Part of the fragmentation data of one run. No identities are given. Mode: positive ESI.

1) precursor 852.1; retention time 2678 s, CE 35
750.7 : 35
789.3 : 29
801.4 : 35
815.3 : 30
820.4 : 29
824.9 : 49
827.6 : 34
829.1 : 54
831.0 : 32
832.7 : 61
833.5 : 68
834.4 : 77
835.3 : 32
836.3 : 100
837.3 : 67
838.1 : 28
839.1 : 37
840.2 : 34

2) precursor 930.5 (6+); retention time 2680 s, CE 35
758.5 : 48
903.6 : 64
904.8 : 47
905.9 : 41
907.2 : 100
908.4 : 42
911.4 : 59
912.5 : 47
918.0 : 45
960.9 : 46
979.6 : 57
981.5 : 31
987.2 : 32
994.9 : 38
1162.0 : 50
1201.0 : 38
1205.0 : 32
1205.7 : 37

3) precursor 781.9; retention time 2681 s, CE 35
666.3 : 22
667.2 : 37
683.8 : 19
694.4 : 22
729.8 : 35
735.1 : 19
737.4 : 26
738.5 : 26
742.3 : 19
749.2 : 22
753.7 : 63
762.0 : 20
763.2 : 100
764.0 : 52
764.7 : 26
766.8 : 33
767.9 : 74
770.2 : 32

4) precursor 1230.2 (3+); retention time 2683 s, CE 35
1194.8 : 8
1196.7 : 54
1207.3 : 7
1209.5 : 16
1292.4 : 9
1295.9 : 11
1305.7 : 6
1325.5 : 7
1343.7 : 14
1344.7 : 9
1346.3 : 100
1348.6 : 5
1355.6 : 5
1360.3 : 31
1375.6 : 6
1398.5 : 5
1424.6 : 8
1432.7 : 7

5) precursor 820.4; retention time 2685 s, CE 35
740.3 : 29
746.4 : 26
766.6 : 41
782.0 : 53
783.7 : 31
785.0 : 27
790.8 : 31
794.8 : 25
799.7 : 52
800.9 : 51
802.7 : 76
803.4 : 46
804.4 : 60
805.8 : 29
807.9 : 41
809.0 : 100
810.6 : 24
811.5 : 37

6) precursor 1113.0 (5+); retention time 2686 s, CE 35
932.6 : 35
959.0 : 80
1053.4 : 31
1081.9 : 39
1158.0 : 30
1171.7 : 40
1196.3 : 81
1202.1 : 100
1220.4 : 26
1224.8 : 33
1225.4 : 25
1250.9 : 23
1253.4 : 29
1281.9 : 36
1332.4 : 29
1338.3 : 26
1343.7 : 34
1437.8 : 35

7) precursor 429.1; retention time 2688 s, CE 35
318.8 : 6
341.1 : 100
357.5 : 2
358.3 : 5
358.9 : 7
410.2 : 3
411.1 : 7

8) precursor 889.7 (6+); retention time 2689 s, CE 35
851.9 : 39
863.0 : 51
873.3 : 66
919.4 : 42
939.7 : 38
946.5 : 93
949.1 : 51
950.5 : 64
955.2 : 66
956.0 : 44
957.2 : 50
959.2 : 100
970.1 : 79
974.7 : 39
976.3 : 51
993.7 : 43
998.6 : 55
1078.9 : 60

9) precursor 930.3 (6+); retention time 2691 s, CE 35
758.6 : 42
858.6 : 26
903.8 : 28
907.6 : 50
910.2 : 27
911.5 : 49
913.6 : 41
979.5 : 41
980.8 : 88
984.8 : 35
986.2 : 100
987.0 : 36
994.3 : 28
1033.6 : 28
1037.8 : 31
1133.6 : 28
1144.7 : 26
1205.2 : 48

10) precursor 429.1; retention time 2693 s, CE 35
318.9 : 6
341.1 : 100
357.6 : 2
358.6 : 10
410.2 : 4
411.2 : 7

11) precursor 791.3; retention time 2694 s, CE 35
649.8 : 9
676.8 : 17
694.8 : 12
696.9 : 9
732.2 : 19
734.3 : 9
745.1 : 10
749.6 : 9
755.8 : 18
758.5 : 10
760.7 : 14
769.9 : 15
771.4 : 11
773.2 : 100
774.1 : 45
777.8 : 22
779.6 : 23
780.4 : 30

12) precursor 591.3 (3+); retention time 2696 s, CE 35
476.4 : 9
477.1 : 20
497.2 : 13
532.3 : 11
537.4 : 13
543.2 : 82
544.3 : 12
547.9 : 9
555.2 : 16
570.8 : 8
573.0 : 99
574.3 : 15
579.4 : 12
660.8 : 58
734.3 : 100
735.2 : 15
814.4 : 63
815.2 : 13

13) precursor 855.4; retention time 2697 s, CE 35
740.7 : 34
792.8 : 24
808.6 : 31
816.4 : 25
818.7 : 33
823.5 : 50
828.4 : 58
829.1 : 28
832.3 : 35
833.1 : 45
833.9 : 39
834.8 : 28
836.8 : 100
837.5 : 63
838.6 : 40
840.5 : 91
841.7 : 31
842.5 : 40

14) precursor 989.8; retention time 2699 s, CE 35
853.8 : 35
924.8 : 31
925.5 : 33
926.2 : 39
932.5 : 33
933.1 : 53
942.6 : 37
957.3 : 100
960.4 : 34
965.4 : 33
966.6 : 50
967.9 : 64
970.0 : 71
972.1 : 46
973.0 : 53
974.8 : 35
976.3 : 81
977.8 : 44

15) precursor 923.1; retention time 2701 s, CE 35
837.7 : 5
840.2 : 4
865.8 : 6
883.0 : 7
885.9 : 11
891.6 : 11
892.4 : 4
894.9 : 5
896.3 : 18
898.0 : 100
899.1 : 31
900.8 : 8
902.1 : 9
902.7 : 9
904.3 : 16
905.0 : 6
907.3 : 83
908.5 : 13

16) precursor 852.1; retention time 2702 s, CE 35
808.4 : 27
811.0 : 17
818.7 : 18
820.2 : 20
820.8 : 16
822.4 : 27
823.4 : 19
827.5 : 100
828.2 : 22
828.9 : 67
832.9 : 18
833.8 : 54
834.6 : 14
836.3 : 51
837.4 : 75
838.7 : 23
839.5 : 39
840.6 : 16

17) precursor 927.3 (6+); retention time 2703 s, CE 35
900.5 : 16
901.7 : 14
903.9 : 22
905.9 : 16
908.8 : 20
909.8 : 24
910.9 : 28
911.8 : 23
980.1 : 12
981.0 : 16
981.8 : 16
983.7 : 100
984.5 : 26
985.3 : 18
989.9 : 19
993.9 : 41
1157.9 : 18
1201.3 : 29

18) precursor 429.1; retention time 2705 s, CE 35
319.1 : 4
341.0 : 100
358.3 : 9
359.0 : 5
410.3 : 5
411.1 : 8

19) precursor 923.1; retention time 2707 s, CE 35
858.4 : 6
865.5 : 5
876.3 : 8
879.6 : 8
880.5 : 5
883.7 : 5
895.0 : 12
896.7 : 18
898.0 : 100
899.3 : 5
900.3 : 10
902.1 : 12
904.1 : 14
904.8 : 6
905.7 : 27
907.3 : 92
908.3 : 9
909.5 : 10

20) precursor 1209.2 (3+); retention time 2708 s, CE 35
1072.5 : 60
1138.8 : 75
1152.3 : 75
1155.3 : 51
1166.6 : 53
1186.1 : 55
1188.6 : 58
1192.6 : 52
1249.2 : 55
1253.8 : 52
1265.3 : 52
1271.5 : 57
1287.9 : 62
1292.8 : 53
1305.7 : 76
1319.0 : 100
1357.4 : 70
1425.4 : 50

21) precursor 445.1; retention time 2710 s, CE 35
331.1 : 4
341.1 : 23
350.6 : 5
351.3 : 5
385.2 : 4
386.1 : 8
399.0 : 4
401.0 : 11
402.8 : 4
404.1 : 8
407.1 : 6
408.9 : 8
425.2 : 4
426.3 : 11
427.0 : 54
428.4 : 19
429.1 : 100
445.0 : 6

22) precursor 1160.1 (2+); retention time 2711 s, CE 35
899.8 : 27
998.5 : 35
1072.5 : 33
1111.5 : 34
1123.5 : 39
1126.0 : 28
1128.3 : 26
1139.1 : 26
1141.7 : 100
1142.8 : 35
1183.4 : 50
1214.4 : 28
1309.8 : 26
1321.9 : 96
1325.3 : 35
1420.8 : 32
1492.6 : 26
1557.9 : 96

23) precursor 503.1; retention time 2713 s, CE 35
221.1 : 6
265.1 : 4
281.1 : 100
298.8 : 9
341.0 : 10
389.1 : 3
409.0 : 4
415.1 : 27
443.6 : 5
444.3 : 4
457.2 : 3
458.2 : 3
466.8 : 4
483.1 : 6
484.3 : 9
485.1 : 29
486.3 : 4
503.0 : 3

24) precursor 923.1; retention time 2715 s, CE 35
857.8 : 3
882.7 : 4
883.9 : 3
886.3 : 5
893.9 : 6
896.5 : 5
898.0 : 100
899.1 : 13
900.0 : 4
901.0 : 4
901.8 : 4
904.3 : 8
905.4 : 9
906.8 : 10
907.4 : 49
908.2 : 12
909.5 : 8
910.6 : 3

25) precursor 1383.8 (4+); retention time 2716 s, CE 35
1299.7 : 24
1313.7 : 22
1328.4 : 22
1329.1 : 21
1342.7 : 20
1343.7 : 61
1345.1 : 31
1346.0 : 100
1353.9 : 24
1356.6 : 35
1360.3 : 31
1405.8 : 24
1446.1 : 21
1469.5 : 23
1498.4 : 20
1499.7 : 23
1530.8 : 21
1538.3 : 30

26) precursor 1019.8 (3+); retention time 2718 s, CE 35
461.3 : 35
621.4 : 44
807.3 : 75
881.3 : 58
908.5 : 41
1000.5 : 34
1001.5 : 34
1066.3 : 59
1077.1 : 94
1080.0 : 58
1090.8 : 50
1116.9 : 35
1125.8 : 33
1200.7 : 35
1209.9 : 44
1218.6 : 40
1289.8 : 38
1298.8 : 100

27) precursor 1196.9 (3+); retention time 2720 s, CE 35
1135.5 : 38
1138.9 : 100
1140.1 : 53
1156.5 : 39
1169.2 : 37
1170.5 : 46
1172.5 : 36
1178.6 : 37
1179.7 : 38
1243.1 : 40
1259.7 : 37
1262.4 : 47
1291.5 : 65
1372.0 : 36
1398.8 : 54
1407.4 : 40
1424.5 : 43
1500.0 : 44

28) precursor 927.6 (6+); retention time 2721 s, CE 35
894.7 : 43
897.9 : 28
905.4 : 35
906.2 : 28
909.3 : 22
913.1 : 22
957.8 : 28
968.4 : 24
979.5 : 58
983.9 : 100
984.6 : 26
985.8 : 36
994.6 : 28
1008.8 : 32
1148.8 : 26
1155.2 : 34
1179.8 : 36
1201.8 : 30

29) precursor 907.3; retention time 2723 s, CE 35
824.8 : 19
837.1 : 27
848.3 : 24
850.4 : 34
860.1 : 17
861.8 : 84
865.4 : 31
873.2 : 67
881.4 : 16
882.6 : 31
883.3 : 28
884.4 : 100
886.1 : 21
889.9 : 16
892.7 : 32
893.7 : 21
894.5 : 41
895.2 : 20

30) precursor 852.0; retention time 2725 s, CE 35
780.5 : 13
804.7 : 20
808.7 : 19
811.7 : 16
815.3 : 14
822.6 : 17
827.8 : 100
829.1 : 13
830.0 : 49
830.8 : 24
831.5 : 20
832.3 : 12
833.1 : 31
834.1 : 30
836.1 : 24
837.1 : 39
837.9 : 25
840.2 : 13

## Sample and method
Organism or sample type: Homo sapiens
Mass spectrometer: Thermo LTQ XL
Run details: material: sweat; fraction: gel slice L; treatment: exercise on treadmill; method: gel loaded with 2ug_Protein; chromatography: Reversed phase; Easy-Spray PepMap 50µm x 150µm, 100Å, 2µm
Study: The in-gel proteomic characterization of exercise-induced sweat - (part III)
